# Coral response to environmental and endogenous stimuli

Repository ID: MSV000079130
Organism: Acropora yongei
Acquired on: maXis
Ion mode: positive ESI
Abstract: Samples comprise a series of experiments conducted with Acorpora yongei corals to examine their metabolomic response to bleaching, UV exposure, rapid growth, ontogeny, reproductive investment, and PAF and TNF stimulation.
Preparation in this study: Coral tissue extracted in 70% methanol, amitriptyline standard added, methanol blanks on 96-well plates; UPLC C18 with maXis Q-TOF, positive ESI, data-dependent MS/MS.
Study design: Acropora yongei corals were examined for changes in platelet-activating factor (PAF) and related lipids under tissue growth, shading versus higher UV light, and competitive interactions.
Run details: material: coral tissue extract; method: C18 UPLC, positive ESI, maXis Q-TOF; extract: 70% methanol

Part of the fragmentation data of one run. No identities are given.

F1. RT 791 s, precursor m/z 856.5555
5-30%:
226.9531 / 730.4828 / 430.9160 / 790.5600 / 446.8991 / 362.9319 / 729.4790 / 731.4808 / 310.9279 / 514.8956 / 540.8932
>30%:
788.5579 / 789.5600 / 158.9662

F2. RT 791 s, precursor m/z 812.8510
5-30%:
430.9185 / 200.9510 / 294.9480 / 362.9260 / 729.5213 / 181.0781 / 90.9867 / 475.8627 / 786.8466
>30%:
226.9535 / 158.9661 / 472.8992 / 404.9197 / 336.9240

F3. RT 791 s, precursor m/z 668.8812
5-30%:
262.9239 / 330.9023 / 566.8879 / 466.8852 / 307.1649 / 636.8936 / 200.9558 / 498.9044 / 638.8588
>30%:
226.9530 / 398.8986 / 430.9207 / 158.9645 / 362.9290

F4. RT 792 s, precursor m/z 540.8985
5-30%:
158.9648 / 220.9361 / 270.9804 / 440.8725 / 330.8471 / 177.0644 / 262.9265 / 320.8961 / 364.8777 / 174.9417 / 268.9433 / 406.8919
>30%:
200.9514 / 226.9525

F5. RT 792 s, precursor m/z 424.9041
5-30%:
258.8966 / 250.8700 / 165.0540 / 216.9577 / 310.8864 / 400.8527 / 162.9464 / 289.9247 / 140.9629 / 145.0179 / 158.9648 / 240.8803 / 370.8551
>30%:
220.9380

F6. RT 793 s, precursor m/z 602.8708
5-30%:
330.9144 / 262.9258 / 464.8665 / 200.9529 / 158.9614 / 263.9308 / 362.9340 / 220.9420 / 282.9058 / 332.9645 / 216.9402
>30%:
226.9496 / 398.8983 / 288.9198

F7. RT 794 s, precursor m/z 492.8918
5-30%:
230.9324 / 408.8086 / 188.9215 / 258.8968 / 298.9187 / 448.1560 / 240.8863 / 107.9696 / 304.8993 / 158.9645 / 294.9066
>30%:
220.9360 / 221.9398 / 288.9237

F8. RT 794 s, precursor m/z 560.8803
5-30%:
158.9632 / 226.9579 / 362.8919 / 174.9389 / 522.7982 / 224.9264 / 336.9206 / 434.8795 / 506.8392 / 425.1362 / 280.8758 / 366.8721
>30%:
288.9202 / 220.9367

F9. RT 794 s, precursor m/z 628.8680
5-30%:
495.3120 / 306.9267 / 525.8788 / 337.2631 / 194.9344 / 308.8612 / 242.9347 / 304.8974 / 424.8465 / 522.8392
>30%:
288.9224 / 220.9350 / 158.9647 / 226.9523

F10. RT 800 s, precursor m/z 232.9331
5-30%:
167.9119 / 184.9588 / 202.0164 / 114.9228 / 122.0446 / 173.1327 / 99.9873 / 170.9609 / 150.9199
>30%:
158.9297 / 214.9193 / 140.9191 / 210.9438 / 170.9303

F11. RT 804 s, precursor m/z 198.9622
5-30%:
156.9646 / 191.9456 / 151.9337 / 155.9584
>30%:
140.9612 / 158.9730 / 138.9525 / 176.9812 / 113.9642 / 174.9750 / 168.9299 / 137.9661 / 128.9517 / 115.9786

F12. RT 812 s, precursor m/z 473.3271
5-30%:
351.8663 / 268.1273 / 338.3395 / 405.8658 / 201.0704 / 378.8549 / 421.3136 / 150.0508 / 313.8804 / 359.9005 / 344.3363
>30%:
473.3206 / 200.0652 / 223.0619

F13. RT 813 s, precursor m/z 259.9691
5-30%:
198.9314 / 131.9604 / 193.8999 / 219.9479 / 204.9521 / 101.9457 / 183.9466 / 201.0195 / 220.8033 / 237.0242 / 130.9997
>30%:
200.9277 / 236.9465 / 218.9343

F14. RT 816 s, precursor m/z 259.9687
5-30%:
254.9628 / 198.9240 / 142.0187 / 229.9146 / 234.9399 / 171.9617 / 252.9506 / 255.8974 / 201.9062 / 196.9202 / 134.9235
>30%:
236.9486 / 200.9306 / 218.9413

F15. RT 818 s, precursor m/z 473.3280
>30%:
207.0699 / 200.0619 / 133.0508 / 223.0639 / 378.8349 / 357.1867 / 413.0250 / 335.1763 / 224.0650 / 337.1942 / 411.7923 / 149.0447 / 293.9133 / 338.1743

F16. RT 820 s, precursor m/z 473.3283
5-30%:
202.0613 / 413.2576 / 284.9182 / 347.3820 / 301.9030 / 362.3167 / 457.2863 / 207.0651 / 361.1282 / 356.8899 / 133.0529
>30%:
473.3242 / 200.0615 / 223.0666

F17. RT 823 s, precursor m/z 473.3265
5-30%:
200.0620 / 268.1277 / 149.0504 / 270.1200 / 167.0547 / 133.0506 / 336.0517 / 339.9887 / 327.8933 / 202.0607 / 435.3207
>30%:
473.3223 / 223.0637 / 207.0691

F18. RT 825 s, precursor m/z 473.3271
5-30%:
321.8701 / 318.8816 / 267.1318 / 338.0204 / 134.1087 / 310.3428 / 101.0253 / 364.9995
>30%:
200.0627 / 223.0640 / 207.0701 / 202.0618 / 365.9811 / 149.0489
